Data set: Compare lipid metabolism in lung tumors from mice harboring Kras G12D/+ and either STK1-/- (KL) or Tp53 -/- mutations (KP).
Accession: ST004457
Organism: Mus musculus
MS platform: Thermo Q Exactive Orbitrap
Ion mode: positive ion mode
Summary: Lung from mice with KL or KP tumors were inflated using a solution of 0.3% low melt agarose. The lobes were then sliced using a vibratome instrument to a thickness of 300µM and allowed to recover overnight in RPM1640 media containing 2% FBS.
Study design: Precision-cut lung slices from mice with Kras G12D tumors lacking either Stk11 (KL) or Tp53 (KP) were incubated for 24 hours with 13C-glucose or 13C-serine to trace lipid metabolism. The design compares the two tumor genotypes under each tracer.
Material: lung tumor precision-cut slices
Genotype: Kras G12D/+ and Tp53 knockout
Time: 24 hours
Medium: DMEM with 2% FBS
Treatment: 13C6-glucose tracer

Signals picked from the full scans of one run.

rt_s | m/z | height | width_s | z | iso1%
773 | 708.556 | 1.8e6 | 9 | - | -
773 | 889.700 | 1.2e6 | 10 | - | -
773 | 1356.910 | 7.7e5 | 8 | - | -
773 | 716.559 | 4.0e6 | 7 | 1 | 43
773 | 1339.883 | 3.6e6 | 8 | - | -
773 | 813.609 | 2.3e6 | 11 | - | -
773 | 1607.244 | 1.7e6 | 4 | 1 | 119
773 | 1649.297 | 1.1e6 | 7 | - | -
773 | 802.678 | 9.3e5 | 5 | - | -
774 | 946.719 | 2.6e6 | 5 | 1 | 62
774 | 783.601 | 1.1e6 | 5 | - | -
774 | 890.704 | 1.1e6 | 6 | - | -
774 | 837.547 | 8.1e5 | 9 | - | -
774 | 538.519 | 7.2e5 | 4 | - | -
775 | 849.624 | 1.1e6 | 7 | - | -
775 | 860.613 | 8.7e5 | 9 | - | -
775 | 835.604 | 6.4e5 | 5 | - | -
776 | 526.520 | 9.5e5 | 5 | - | -
776 | 531.462 | 9.2e5 | 25 | - | -
776 | 567.498 | 1.6e6 | 8 | - | -
776 | 782.597 | 6.3e5 | 5 | - | -
777 | 1340.886 | 2.5e6 | 9 | 1 | 52
777 | 867.718 | 1.8e6 | 11 | - | -
777 | 820.584 | 1.1e6 | 8 | - | -
777 | 1136.802 | 6.9e5 | 4 | - | -
777 | 700.608 | 6.4e5 | 7 | - | -
777 | 972.735 | 6.2e6 | 6 | 1 | 51
777 | 828.692 | 5.8e6 | 6 | 1 | 51
777 | 1020.801 | 2.5e6 | 15 | 1 | 80
777 | 851.710 | 2.1e6 | 13 | 1 | 63
777 | 666.639 | 1.7e6 | 6 | 1 | 59
777 | 862.632 | 1.6e6 | 7 | - | -
777 | 864.708 | 1.4e6 | 8 | - | -
777 | 826.632 | 1.2e6 | 9 | 1 | 52
777 | 570.508 | 8.2e5 | 7 | - | -
777 | 790.575 | 6.9e5 | 6 | - | -
778 | 618.582 | 5.9e6 | 5 | 1 | 42
778 | 834.713 | 5.5e6 | 6 | 1 | 49
778 | 678.603 | 2.1e6 | 5 | 1 | 46
778 | 520.472 | 1.8e6 | 5 | - | -
778 | 589.480 | 1.6e6 | 5 | - | -
778 | 853.676 | 1.0e6 | 7 | - | -
778 | 612.592 | 8.0e5 | 5 | - | -
778 | 568.502 | 7.4e5 | 8 | - | -
778 | 696.614 | 5.6e6 | 5 | 1 | 42
778 | 600.571 | 4.8e6 | 6 | 1 | 43
778 | 626.513 | 2.2e6 | 4 | 1 | 35
778 | 873.767 | 1.8e6 | 6 | - | -
778 | 760.621 | 1.4e6 | 8 | - | -
778 | 867.683 | 9.8e5 | 10 | - | -
778 | 734.605 | 8.4e5 | 4 | - | -
778 | 954.723 | 6.8e5 | 6 | - | -
779 | 641.514 | 4.5e6 | 6 | 1 | 42
779 | 644.524 | 3.6e6 | 5 | 1 | 48
779 | 666.506 | 2.0e6 | 5 | 1 | 36
779 | 590.514 | 1.1e6 | 4 | - | -
779 | 863.636 | 6.9e5 | 10 | - | -
779 | 617.533 | 6.9e5 | 4 | - | -
779 | 663.496 | 2.1e6 | 5 | 1 | 42
779 | 951.784 | 1.5e6 | 13 | - | -
779 | 799.641 | 1.5e6 | 6 | - | -
779 | 868.722 | 1.3e6 | 8 | 1 | 73
779 | 848.628 | 8.9e5 | 16 | - | -
779 | 792.567 | 8.8e5 | 8 | - | -
779 | 830.699 | 6.8e5 | 5 | - | -
779 | 743.577 | 6.6e5 | 13 | - | -
780 | 872.637 | 5.0e6 | 24 | 1 | 50
780 | 846.621 | 3.7e6 | 29 | - | -
780 | 775.594 | 3.1e6 | 6 | 1 | 33
780 | 623.503 | 2.0e6 | 6 | 1 | 55
780 | 877.795 | 1.6e6 | 17 | - | -
780 | 809.743 | 1.5e6 | 12 | - | -
780 | 846.601 | 1.4e6 | 4 | 1 | 54
780 | 761.625 | 9.2e5 | 8 | - | -
780 | 670.540 | 7.2e5 | 5 | - | -
780 | 810.656 | 6.2e5 | 7 | - | -
780 | 820.651 | 2.1e6 | 8 | 1 | 81
780 | 580.566 | 1.9e6 | 5 | - | -
780 | 562.555 | 1.8e6 | 5 | 1 | 31
780 | 640.602 | 1.8e6 | 12 | 1 | 46
780 | 836.614 | 1.6e6 | 9 | 1 | 79
780 | 813.547 | 1.4e6 | 24 | - | -
780 | 917.675 | 1.2e6 | 4 | - | -
780 | 785.580 | 9.3e5 | 20 | - | -
780 | 789.547 | 6.5e5 | 9 | - | -
781 | 832.775 | 8.1e5 | 19 | - | -
781 | 804.625 | 7.2e5 | 10 | - | -
781 | 915.667 | 7.1e5 | 4 | - | -
781 | 865.711 | 6.4e5 | 13 | - | -
781 | 973.795 | 4.5e6 | 17 | - | -
781 | 703.575 | 2.6e6 | 12 | 1 | 49
781 | 808.739 | 2.6e6 | 15 | - | -
781 | 962.792 | 2.1e6 | 13 | - | -
781 | 742.574 | 1.2e6 | 16 | - | -
781 | 1002.839 | 1.1e6 | 25 | - | -
781 | 756.552 | 8.3e5 | 9 | - | -
781 | 835.603 | 7.2e5 | 6 | - | -
781 | 792.590 | 6.7e5 | 14 | - | -
781 | 700.527 | 6.4e5 | 3 | - | -
782 | 924.782 | 6.5e6 | 14 | - | -
782 | 819.648 | 6.1e6 | 8 | - | -
782 | 888.647 | 2.2e6 | 6 | 1 | 66
782 | 802.678 | 1.5e6 | 13 | - | -
782 | 935.788 | 9.5e5 | 19 | - | -
782 | 840.574 | 8.7e5 | 27 | - | -
782 | 885.774 | 7.3e5 | 19 | - | -
782 | 991.715 | 6.8e5 | 14 | - | -
783 | 758.221 | 6.8e6 | 5 | 1 | 74
783 | 927.731 | 4.3e6 | 12 | 1 | 28
783 | 950.781 | 1.9e6 | 13 | - | -
783 | 848.652 | 1.8e6 | 10 | - | -
783 | 914.809 | 1.2e6 | 21 | - | -
783 | 806.569 | 9.1e5 | 17 | - | -
783 | 941.699 | 5.1e6 | 14 | 1 | 69
783 | 847.625 | 2.0e6 | 22 | - | -
783 | 875.710 | 1.4e6 | 11 | 1 | 51
783 | 699.605 | 8.7e5 | 9 | - | -
784 | 822.600 | 7.2e6 | 7 | 1 | 57
784 | 779.627 | 3.7e6 | 8 | 1 | 54
784 | 696.656 | 2.8e6 | 21 | - | -
784 | 894.620 | 7.3e5 | 7 | - | -
784 | 639.495 | 5.6e6 | 5 | 1 | 43
784 | 642.505 | 4.8e6 | 6 | 1 | 41
784 | 963.795 | 1.5e6 | 14 | 1 | 67
784 | 849.656 | 1.0e6 | 13 | - | -
784 | 840.692 | 9.0e5 | 6 | - | -
784 | 810.682 | 6.5e5 | 4 | - | -
785 | 798.638 | 4.0e6 | 11 | 1 | 47
785 | 979.842 | 2.9e6 | 20 | - | -
785 | 756.591 | 2.6e6 | 6 | - | -
785 | 975.740 | 2.3e6 | 14 | 1 | 73
785 | 916.816 | 2.2e6 | 22 | 1 | 39
785 | 629.596 | 1.3e6 | 5 | - | -
785 | 769.592 | 1.3e6 | 7 | - | -
785 | 925.786 | 1.2e6 | 16 | - | -
785 | 974.797 | 1.0e6 | 13 | - | -
785 | 878.799 | 8.7e5 | 23 | - | -
785 | 829.679 | 7.4e5 | 9 | 1 | 56
785 | 1570.320 | 6.7e5 | 3 | - | -
785 | 867.658 | 3.1e6 | 8 | 1 | 52
785 | 978.838 | 2.0e6 | 18 | - | -
785 | 943.705 | 1.6e6 | 13 | - | -
785 | 572.525 | 1.4e6 | 4 | - | -
785 | 762.528 | 7.7e5 | 17 | - | -
785 | 740.522 | 7.0e5 | 8 | - | -
785 | 833.778 | 6.5e5 | 5 | - | -
786 | 798.601 | 3.1e6 | 10 | - | -
786 | 537.488 | 2.6e6 | 6 | 1 | 36
786 | 934.784 | 1.3e6 | 20 | - | -
786 | 540.498 | 1.0e6 | 6 | - | -
786 | 703.645 | 8.6e5 | 5 | - | -
786 | 692.522 | 8.2e5 | 8 | - | -
786 | 960.775 | 7.6e5 | 3 | - | -
786 | 592.530 | 6.9e5 | 5 | - | -
787 | 666.579 | 4.8e6 | 6 | 1 | 64
787 | 915.812 | 3.8e6 | 24 | - | -
787 | 793.701 | 2.7e6 | 20 | - | -
787 | 768.589 | 2.6e6 | 7 | - | -
787 | 596.524 | 2.6e6 | 6 | 1 | 35
787 | 834.754 | 2.0e6 | 16 | - | -
787 | 667.530 | 1.8e6 | 5 | 1 | 38
787 | 857.710 | 1.7e6 | 6 | 1 | 38
787 | 1003.843 | 1.6e6 | 21 | 1 | 53
787 | 670.540 | 1.2e6 | 5 | - | -
787 | 767.686 | 9.6e5 | 14 | 1 | 46
787 | 649.518 | 8.7e5 | 8 | - | -
787 | 1053.930 | 6.3e5 | 14 | - | -
787 | 1569.317 | 6.3e5 | 5 | - | -
787 | 615.495 | 5.6e6 | 6 | 1 | 42
787 | 618.506 | 3.8e6 | 6 | 1 | 41
787 | 593.514 | 3.6e6 | 6 | 1 | 38
787 | 1000.833 | 2.7e6 | 23 | 1 | 76
787 | 844.662 | 2.2e6 | 9 | 1 | 58
787 | 689.511 | 1.5e6 | 5 | 1 | 45
787 | 697.659 | 7.9e5 | 20 | - | -
788 | 706.575 | 1.6e6 | 5 | 1 | 62
788 | 1122.773 | 1.5e6 | 6 | 1 | 90
788 | 981.849 | 9.5e5 | 21 | - | -
788 | 874.644 | 9.5e5 | 20 | - | -
788 | 896.638 | 7.8e5 | 14 | - | -
789 | 843.658 | 3.7e6 | 10 | - | -
789 | 1026.847 | 6.4e5 | 10 | - | -
789 | 567.573 | 1.4e6 | 6 | - | -
789 | 820.708 | 7.4e5 | 3 | 1 | 74
790 | 872.616 | 1.0e6 | 5 | 1 | 59
790 | 805.643 | 1.5e6 | 8 | - | -
790 | 986.790 | 1.2e6 | 6 | - | -
790 | 974.751 | 1.1e6 | 5 | - | -
790 | 796.739 | 8.9e5 | 16 | - | -
791 | 802.632 | 6.6e6 | 8 | 1 | 53
791 | 914.664 | 1.9e6 | 7 | - | -
791 | 913.841 | 1.1e6 | 20 | - | -
791 | 774.627 | 9.1e5 | 3 | - | -
791 | 803.576 | 8.6e5 | 6 | - | -
791 | 902.759 | 7.8e5 | 13 | 1 | 77
791 | 1276.354 | 4.3e6 | 10 | 1 | 124
791 | 751.631 | 2.7e6 | 7 | 1 | 34
791 | 673.591 | 1.4e6 | 12 | - | -
791 | 698.629 | 8.3e5 | 5 | - | -
791 | 917.674 | 7.4e5 | 7 | - | -
